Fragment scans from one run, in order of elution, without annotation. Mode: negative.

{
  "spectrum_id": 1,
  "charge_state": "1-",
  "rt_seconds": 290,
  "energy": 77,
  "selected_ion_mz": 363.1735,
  "mass": [72.0093, 90.4161, 153.0652, 170.0921, 182.4267],
  "intensity": [11, 6, 40, 100, 6]
}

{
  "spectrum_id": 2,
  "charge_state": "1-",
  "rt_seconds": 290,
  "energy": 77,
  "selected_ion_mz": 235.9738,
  "mass": [59.0139, 64.7585, 72.7850, 99.0842, 162.7189],
  "intensity": [100, 12, 14, 11, 11]
}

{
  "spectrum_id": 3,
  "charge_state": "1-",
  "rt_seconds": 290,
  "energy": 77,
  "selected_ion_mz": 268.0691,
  "mass": [66.0055, 83.9333, 153.0658, 170.0924, 204.0033],
  "intensity": [21, 21, 29, 100, 26]
}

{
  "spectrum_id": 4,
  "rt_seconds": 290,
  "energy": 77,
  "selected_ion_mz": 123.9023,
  "mass": [44.2548, 45.7128, 84.5953, 123.9023],
  "intensity": [7, 7, 7, 100]
}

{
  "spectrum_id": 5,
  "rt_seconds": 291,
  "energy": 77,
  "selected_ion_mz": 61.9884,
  "mass": [45.9935, 61.9885],
  "intensity": [8, 100]
}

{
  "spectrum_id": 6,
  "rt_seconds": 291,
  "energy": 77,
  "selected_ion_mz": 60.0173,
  "mass": [59.0140, 60.0173],
  "intensity": [1, 100]
}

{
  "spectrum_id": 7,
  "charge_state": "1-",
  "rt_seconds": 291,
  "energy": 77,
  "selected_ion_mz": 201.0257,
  "mass": [47.8669, 59.0139, 157.0361, 201.0267],
  "intensity": [3, 100, 6, 6]
}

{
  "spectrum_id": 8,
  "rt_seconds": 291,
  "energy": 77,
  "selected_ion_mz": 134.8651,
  "mass": [45.4338, 66.4568, 81.4189, 99.2703, 134.8656],
  "intensity": [2, 2, 2, 2, 100]
}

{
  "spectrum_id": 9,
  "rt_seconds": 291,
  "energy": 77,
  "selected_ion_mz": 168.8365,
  "mass": [72.0094, 95.9700, 152.0624, 168.8369],
  "intensity": [51, 13, 100, 55]
}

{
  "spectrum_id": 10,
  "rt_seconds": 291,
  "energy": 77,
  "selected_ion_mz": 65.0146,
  "mass": [53.5073, 65.0146],
  "intensity": [4, 100]
}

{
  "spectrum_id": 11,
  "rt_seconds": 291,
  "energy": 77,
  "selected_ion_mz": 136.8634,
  "mass": [42.0165, 43.9791, 90.0957, 136.8631],
  "intensity": [4, 4, 7, 100]
}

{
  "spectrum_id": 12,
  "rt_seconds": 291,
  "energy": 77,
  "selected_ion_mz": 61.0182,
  "mass": [61.0182],
  "intensity": [100]
}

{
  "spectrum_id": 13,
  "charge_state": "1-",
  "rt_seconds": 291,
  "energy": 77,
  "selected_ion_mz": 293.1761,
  "mass": [71.0142, 88.1070, 96.9605, 125.0460, 192.1165, 220.1473, 221.1549, 236.1054, 293.1774],
  "intensity": [10, 3, 5, 3, 7, 45, 100, 57, 4]
}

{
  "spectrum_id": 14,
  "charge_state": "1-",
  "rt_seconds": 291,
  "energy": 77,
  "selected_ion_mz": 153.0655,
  "mass": [61.9592, 109.0760, 146.9814, 153.0658],
  "intensity": [25, 58, 25, 100]
}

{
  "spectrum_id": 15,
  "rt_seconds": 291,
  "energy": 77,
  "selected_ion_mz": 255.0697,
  "mass": [61.9885, 181.8686, 215.8247],
  "intensity": [100, 5, 5]
}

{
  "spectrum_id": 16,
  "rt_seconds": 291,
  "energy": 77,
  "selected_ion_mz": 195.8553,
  "mass": [47.9748, 50.2307, 61.9885, 65.7392, 88.5962, 105.4627, 143.3320],
  "intensity": [12, 12, 100, 13, 15, 12, 14]
}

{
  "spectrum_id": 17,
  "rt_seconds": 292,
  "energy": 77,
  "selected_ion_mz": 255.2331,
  "mass": [61.9885, 255.2332],
  "intensity": [28, 100]
}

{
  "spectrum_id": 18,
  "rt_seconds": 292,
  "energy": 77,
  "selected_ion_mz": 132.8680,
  "mass": [62.8433, 80.6267, 131.0573, 132.8681],
  "intensity": [1, 1, 1, 100]
}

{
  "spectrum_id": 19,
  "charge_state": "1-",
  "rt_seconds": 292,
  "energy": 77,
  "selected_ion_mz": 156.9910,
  "mass": [48.7318, 59.0139, 66.7016, 80.2189],
  "intensity": [10, 100, 9, 9]
}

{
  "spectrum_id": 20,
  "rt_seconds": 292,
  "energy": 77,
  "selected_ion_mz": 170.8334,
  "mass": [59.0463, 73.0128, 110.0787, 153.0650, 154.0690, 170.8331],
  "intensity": [11, 41, 16, 13, 100, 59]
}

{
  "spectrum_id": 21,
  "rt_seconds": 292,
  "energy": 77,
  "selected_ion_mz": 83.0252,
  "mass": [41.0146, 83.0252],
  "intensity": [39, 100]
}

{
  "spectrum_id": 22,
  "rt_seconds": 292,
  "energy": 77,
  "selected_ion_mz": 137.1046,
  "mass": [90.0960, 137.1047],
  "intensity": [1, 100]
}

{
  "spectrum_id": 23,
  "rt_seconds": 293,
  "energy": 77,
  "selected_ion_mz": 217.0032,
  "mass": [59.0139, 79.0615, 174.9926, 217.0026],
  "intensity": [100, 7, 26, 7]
}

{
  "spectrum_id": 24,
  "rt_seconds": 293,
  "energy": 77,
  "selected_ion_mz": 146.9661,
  "mass": [45.9935, 61.9885],
  "intensity": [4, 100]
}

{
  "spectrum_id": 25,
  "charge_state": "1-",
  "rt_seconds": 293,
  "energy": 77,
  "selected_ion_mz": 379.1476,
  "mass": [72.0091, 104.1222, 153.0656, 170.0923, 250.7384, 329.9952],
  "intensity": [11, 7, 40, 100, 6, 7]
}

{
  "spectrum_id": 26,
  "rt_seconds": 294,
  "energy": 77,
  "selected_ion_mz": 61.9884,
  "mass": [45.9935, 61.9885],
  "intensity": [7, 100]
}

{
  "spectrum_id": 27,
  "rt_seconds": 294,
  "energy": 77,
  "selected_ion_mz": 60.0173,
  "mass": [59.0139, 60.0173],
  "intensity": [1, 100]
}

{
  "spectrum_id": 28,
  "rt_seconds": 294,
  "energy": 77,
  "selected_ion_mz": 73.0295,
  "mass": [40.5450, 73.0296],
  "intensity": [3, 100]
}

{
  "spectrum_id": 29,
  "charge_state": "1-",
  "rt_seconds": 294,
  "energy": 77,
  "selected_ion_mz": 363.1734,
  "mass": [72.0091, 153.0657, 170.0921, 294.2054],
  "intensity": [13, 39, 100, 3]
}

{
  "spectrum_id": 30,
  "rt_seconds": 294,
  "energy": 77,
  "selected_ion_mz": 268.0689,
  "mass": [72.0095, 153.0661, 170.0923, 214.9576],
  "intensity": [18, 49, 100, 17]
}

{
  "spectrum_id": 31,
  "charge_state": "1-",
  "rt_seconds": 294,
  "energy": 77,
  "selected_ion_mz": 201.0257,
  "mass": [59.0139, 157.0359, 201.0259],
  "intensity": [100, 7, 14]
}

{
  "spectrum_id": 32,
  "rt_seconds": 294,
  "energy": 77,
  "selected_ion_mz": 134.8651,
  "mass": [59.8890, 99.9259, 134.8656],
  "intensity": [2, 2, 100]
}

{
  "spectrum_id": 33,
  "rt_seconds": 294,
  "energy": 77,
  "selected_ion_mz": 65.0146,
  "mass": [64.0069, 65.0146],
  "intensity": [5, 100]
}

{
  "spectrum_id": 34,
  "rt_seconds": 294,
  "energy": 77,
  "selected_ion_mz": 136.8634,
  "mass": [76.9700, 136.8629],
  "intensity": [6, 100]
}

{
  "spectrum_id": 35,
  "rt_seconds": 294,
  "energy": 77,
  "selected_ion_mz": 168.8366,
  "mass": [72.0093, 96.0719, 108.0726, 152.0622, 168.8372],
  "intensity": [43, 7, 12, 100, 16]
}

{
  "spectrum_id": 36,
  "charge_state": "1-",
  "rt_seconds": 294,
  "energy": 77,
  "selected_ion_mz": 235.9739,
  "mass": [59.0139, 61.9890, 146.0599],
  "intensity": [100, 10, 11]
}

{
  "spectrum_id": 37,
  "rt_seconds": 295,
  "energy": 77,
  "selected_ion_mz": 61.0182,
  "mass": [61.0182],
  "intensity": [100]
}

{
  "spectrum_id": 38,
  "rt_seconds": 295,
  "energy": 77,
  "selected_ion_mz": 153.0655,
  "mass": [40.0193, 42.9122, 42.9892, 109.0759, 153.0659],
  "intensity": [28, 27, 21, 100, 95]
}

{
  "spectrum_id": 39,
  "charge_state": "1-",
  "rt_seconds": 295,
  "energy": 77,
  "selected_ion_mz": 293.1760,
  "mass": [71.0140, 192.1167, 220.1470, 221.1549, 221.1824, 236.1057, 293.1799],
  "intensity": [5, 8, 47, 100, 5, 62, 5]
}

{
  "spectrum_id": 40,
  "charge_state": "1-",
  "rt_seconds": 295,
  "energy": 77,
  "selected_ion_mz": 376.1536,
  "mass": [57.3922, 65.3949, 80.1278, 98.2606, 116.0628, 121.1946, 150.1966],
  "intensity": [98, 95, 92, 100, 95, 100, 96]
}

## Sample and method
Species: Escherichia coli
Mass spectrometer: Thermo Orbitrap Exploris 240
Strain: clinical isolate
Treatment: untreated growth control
Time: 2 h
Material: bacterial cell pellet
Study: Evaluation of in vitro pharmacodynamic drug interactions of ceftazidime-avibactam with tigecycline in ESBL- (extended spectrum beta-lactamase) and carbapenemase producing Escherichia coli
